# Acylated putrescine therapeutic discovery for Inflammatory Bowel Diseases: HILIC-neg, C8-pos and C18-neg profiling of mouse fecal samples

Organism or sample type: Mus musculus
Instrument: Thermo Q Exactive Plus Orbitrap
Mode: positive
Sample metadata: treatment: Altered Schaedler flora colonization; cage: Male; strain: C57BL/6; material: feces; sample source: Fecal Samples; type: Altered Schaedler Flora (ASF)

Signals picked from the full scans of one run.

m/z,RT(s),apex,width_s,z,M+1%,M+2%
592.527,493,4.3e6,4,1,40,8
714.507,493,2.8e6,6,1,46,10
536.166,493,2.6e6,4,-,-,-
584.501,493,1.4e6,4,1,39,-
537.166,494,1.3e6,4,-,-,-
720.540,494,2.0e6,9,3,115,-
703.575,494,8.3e6,5,1,43,11
702.507,496,3.2e6,7,1,42,12
550.629,497,4.0e6,4,1,41,9
939.601,497,1.7e6,3,1,52,16
782.569,500,1.0e7,4,1,49,14
739.887,501,1.7e6,9,1,41,-
740.221,501,2.0e6,9,-,-,-
732.554,502,2.1e6,6,1,43,11
560.501,503,4.6e6,3,1,36,5
538.520,503,3.2e6,4,1,39,8
740.547,503,4.0e6,5,1,45,12
678.507,504,2.4e6,5,1,41,-
705.590,505,2.4e6,4,1,43,11
490.426,507,1.6e8,4,1,34,7
495.380,507,8.7e6,4,1,35,6
511.355,507,2.1e6,4,1,34,8
473.399,507,4.1e7,4,1,34,7
504.441,507,2.0e7,4,1,36,7
531.452,507,5.6e6,5,1,34,-
962.817,507,2.4e6,3,1,76,28
759.234,508,1.4e6,8,-,-,-
758.569,510,3.1e7,4,1,50,12
780.551,511,3.7e6,3,1,46,-
716.522,511,1.6e7,4,1,43,11
738.504,511,1.5e6,4,1,43,14
562.517,511,1.4e6,5,1,47,-
540.535,512,1.4e6,6,1,39,10
782.569,512,6.9e6,4,1,48,-
624.629,513,8.8e6,3,1,43,10
637.480,514,7.1e6,4,1,43,10
632.525,514,4.8e6,4,1,42,10
784.585,520,1.4e7,5,1,48,13
734.569,521,7.3e6,4,1,46,11
692.522,521,1.5e6,4,1,40,9
613.480,525,2.8e6,5,1,41,9
608.525,525,1.8e6,6,1,43,9
552.432,525,1.5e6,4,1,57,17
583.451,526,1.3e6,4,1,43,-
760.585,529,1.9e7,4,1,47,12
718.538,529,1.6e6,4,1,42,-
665.532,529,1.3e6,5,1,44,10
782.566,529,2.2e6,3,1,45,-
766.574,530,1.6e6,4,-,-,-
617.513,531,1.3e6,3,1,43,9
634.540,532,3.9e7,4,1,44,10
639.495,532,3.4e7,5,1,44,10
648.555,532,6.0e6,4,1,43,11
655.469,532,2.8e6,5,1,45,13
768.577,532,2.4e6,4,1,49,15
579.441,534,2.4e6,5,1,43,10
794.611,534,1.4e6,4,1,45,-
864.653,534,1.2e6,4,1,56,19
601.423,536,1.5e6,6,-,-,-
610.184,536,3.5e6,4,1,56,39
397.383,536,2.0e6,5,1,35,6
523.509,537,2.4e6,4,1,38,7
540.535,538,5.6e6,4,1,38,8
786.601,539,1.3e7,4,1,49,14
808.582,539,1.3e6,4,1,49,-
810.600,541,3.1e6,4,1,51,-
615.496,542,2.2e7,4,1,41,9
610.541,542,1.8e7,4,1,40,9
631.470,542,1.9e6,5,1,44,13
624.556,543,2.9e6,4,1,43,11
490.462,544,2.5e6,4,1,37,7
593.457,547,6.5e6,3,1,44,10
615.439,547,3.1e6,3,1,43,9
553.459,547,1.8e6,3,1,44,8
702.543,547,1.8e6,4,1,42,13
548.504,548,1.2e7,4,1,39,7
562.520,548,2.5e6,3,1,40,9
840.653,548,4.6e6,3,1,52,15
763.570,548,4.2e6,3,1,49,15
812.616,548,2.2e6,4,1,47,-
819.675,548,2.1e6,4,1,32,6
758.614,548,1.8e6,3,-,-,-
762.601,548,1.4e6,4,1,41,10
818.672,549,4.2e6,4,-,-,-
650.572,550,3.3e6,4,1,44,11
636.556,550,2.6e7,4,1,44,10
641.512,550,2.1e7,4,1,44,9
551.503,550,1.9e6,5,1,41,9
657.486,550,1.7e6,5,1,43,13
663.454,551,4.9e7,4,1,46,11
680.480,551,2.5e7,4,1,46,12
721.507,551,3.8e6,4,1,54,13
694.496,551,1.1e7,4,1,49,12
685.435,551,5.5e6,5,1,46,11
844.687,552,3.3e6,3,1,57,-
586.541,552,5.2e6,4,1,40,9
591.496,553,5.2e6,4,1,37,9
866.669,553,3.4e6,4,1,58,17
693.564,555,1.5e6,5,1,42,12
788.616,556,3.5e6,4,1,47,12
824.659,556,2.7e6,3,1,50,15
617.512,560,8.4e6,4,1,41,9
612.557,560,8.8e6,3,1,41,9
626.572,560,1.6e6,3,1,44,10
854.669,561,3.5e6,3,1,53,17
832.688,561,3.3e6,3,1,56,15
568.567,564,2.8e6,4,1,39,8
643.527,567,9.9e6,4,1,43,10
638.572,567,7.2e6,4,1,44,10
652.588,567,1.3e6,3,1,44,11
684.203,572,2.5e6,3,1,66,47
868.685,573,5.8e6,4,1,53,16
846.703,574,4.3e6,4,1,54,15
579.535,576,3.1e6,4,1,41,9
619.527,577,8.0e6,6,1,41,-
614.572,578,5.4e6,5,1,43,9
852.690,580,1.5e6,4,1,51,16
706.632,584,1.8e6,4,1,51,11
684.650,584,1.6e6,4,1,50,14
645.543,585,1.2e6,4,1,43,11
626.591,588,1.8e6,4,1,47,9
573.522,590,1.6e6,4,1,40,8
753.582,590,1.3e6,3,1,55,17
668.656,594,2.3e6,4,1,47,12
690.637,595,2.1e6,4,-,-,-
647.459,598,1.4e7,4,1,46,11
647.559,601,3.9e6,5,1,41,10
642.603,602,2.6e6,6,1,45,11
631.564,604,4.2e6,4,1,43,10
609.582,604,2.0e6,3,1,46,9
758.222,607,1.6e6,4,1,71,57
837.658,613,2.2e6,4,1,58,18
832.703,613,1.3e6,4,1,54,16
536.438,613,1.3e6,4,1,42,-
650.645,617,4.2e6,4,1,46,19
672.627,617,1.6e6,4,1,47,-
648.608,620,4.1e6,3,1,51,13
653.563,620,2.7e6,4,1,51,12
633.579,622,1.3e6,4,1,44,10
659.595,627,5.8e6,4,1,47,12
637.613,627,3.5e6,4,1,50,12
654.639,627,1.9e6,3,1,44,13
562.535,629,6.7e6,4,1,44,9
814.671,629,3.6e6,3,1,61,17
819.626,629,3.1e6,4,1,62,20
545.508,629,1.5e6,5,1,48,9
934.747,633,7.0e6,5,1,60,20
680.691,639,1.3e6,4,1,49,13
948.763,643,6.3e6,6,1,60,19
661.610,645,2.1e6,4,1,44,10
639.628,646,1.4e6,3,1,47,12
812.655,646,3.1e6,3,1,63,19
817.610,646,2.8e6,4,1,60,18
687.626,650,3.6e6,4,1,48,13
665.644,650,1.7e6,4,1,50,12
841.609,660,1.5e6,5,1,62,-
818.613,660,9.3e6,4,-,-,-
812.655,661,3.4e7,4,1,59,18
795.628,661,6.0e6,4,1,59,18
817.610,661,1.5e7,4,-,-,-
826.670,661,5.8e6,4,1,62,-
819.616,661,3.1e6,4,-,-,-
833.583,661,1.4e6,4,1,62,-
689.642,667,1.7e6,4,1,46,12
715.657,670,1.9e6,4,1,49,12
894.755,675,7.5e6,3,1,62,21
899.710,675,4.8e6,4,1,66,20
706.649,682,1.5e6,3,1,57,-
870.754,683,5.0e6,4,1,59,21
875.710,684,3.2e6,4,1,64,21
771.605,684,1.6e6,3,1,59,18
766.649,685,2.3e6,4,1,59,17
896.769,688,3.9e7,3,1,64,21
901.724,689,1.6e7,4,1,61,20
910.784,689,4.0e6,3,1,63,21
917.698,689,2.5e6,4,1,57,24
846.754,692,2.7e6,4,1,61,20
851.709,692,1.6e6,3,1,61,18
682.649,692,2.9e6,4,1,51,12
687.604,692,2.0e6,3,1,50,15
801.694,694,1.6e6,3,1,53,14
796.738,695,3.5e6,4,1,55,16
893.699,696,1.7e6,5,1,59,21
872.770,696,3.3e7,3,1,60,19
877.725,696,1.2e7,4,1,58,18
886.785,696,3.0e6,4,1,60,21
880.716,697,4.6e6,4,1,68,22
885.672,697,1.5e6,4,1,74,24
708.665,698,1.9e6,4,1,57,15
847.657,698,1.4e6,4,1,58,18
827.710,700,1.8e6,3,1,62,18
822.754,700,4.5e6,4,1,60,18
919.714,701,1.7e6,4,1,62,25
898.786,701,3.3e7,4,1,63,21
903.741,701,1.2e7,4,1,65,21
912.800,701,3.1e6,4,1,65,22
848.770,704,2.1e7,4,1,58,19
853.725,704,8.5e6,4,1,56,17
288.289,704,3.7e6,336,-,-,-
862.785,705,2.0e6,4,1,63,22
666.618,708,4.1e6,3,1,51,14
671.573,708,2.5e6,3,1,48,14
369.351,708,2.3e6,4,1,29,4
879.741,710,8.7e6,4,1,60,18
874.786,710,1.8e7,4,1,62,19
888.801,710,1.9e6,4,1,60,21
824.770,713,1.3e7,4,1,55,17
692.633,713,4.7e6,4,1,56,-
829.725,713,4.4e6,4,1,58,18
697.589,713,2.7e6,4,1,53,13
395.367,713,1.7e6,5,-,-,-
838.785,714,1.4e6,4,1,63,18
900.801,716,1.7e7,4,1,64,20
905.756,716,6.8e6,4,1,62,20
914.816,716,1.6e6,4,1,65,23
706.649,716,4.1e6,5,1,53,16
409.382,716,3.8e6,4,1,33,5
711.604,716,2.5e6,4,1,53,13
850.785,719,1.2e7,4,1,60,18
855.740,719,4.7e6,4,-,-,-
680.634,719,5.6e6,4,1,52,14
383.367,719,3.2e6,4,1,31,5
685.589,720,2.9e6,5,1,55,-
856.744,720,2.6e6,5,1,33,8
876.802,724,6.9e6,4,1,63,21
881.757,724,3.5e6,4,1,61,20
369.352,725,1.4e6,5,1,33,6
423.398,729,2.3e6,5,1,34,6
725.620,729,1.8e6,4,1,59,16
720.665,729,2.5e6,5,1,56,17
907.772,730,2.5e6,5,1,68,21
694.650,730,1.7e7,4,1,52,14
397.383,730,9.6e6,4,1,31,5
699.605,730,8.5e6,5,1,52,13
902.817,730,6.3e6,4,1,65,22
708.665,730,2.9e6,5,1,54,-
682.650,731,1.6e6,5,1,48,12
852.801,733,2.3e6,4,1,60,21
878.817,739,1.6e6,5,1,59,21
701.621,743,3.1e6,5,1,50,13
696.665,743,3.1e6,4,1,54,14
904.833,744,1.2e6,4,1,60,22
423.398,747,1.3e6,9,1,33,6
397.383,750,2.8e6,5,1,31,-
360.324,789,3.0e6,124,-,-,-
296.219,790,1.3e6,145,-,-,-
242.211,812,5.3e6,225,-,-,-
282.905,812,1.4e6,133,-,-,-
369.384,821,1.8e6,302,-,-,-
256.263,844,2.6e6,507,-,-,-
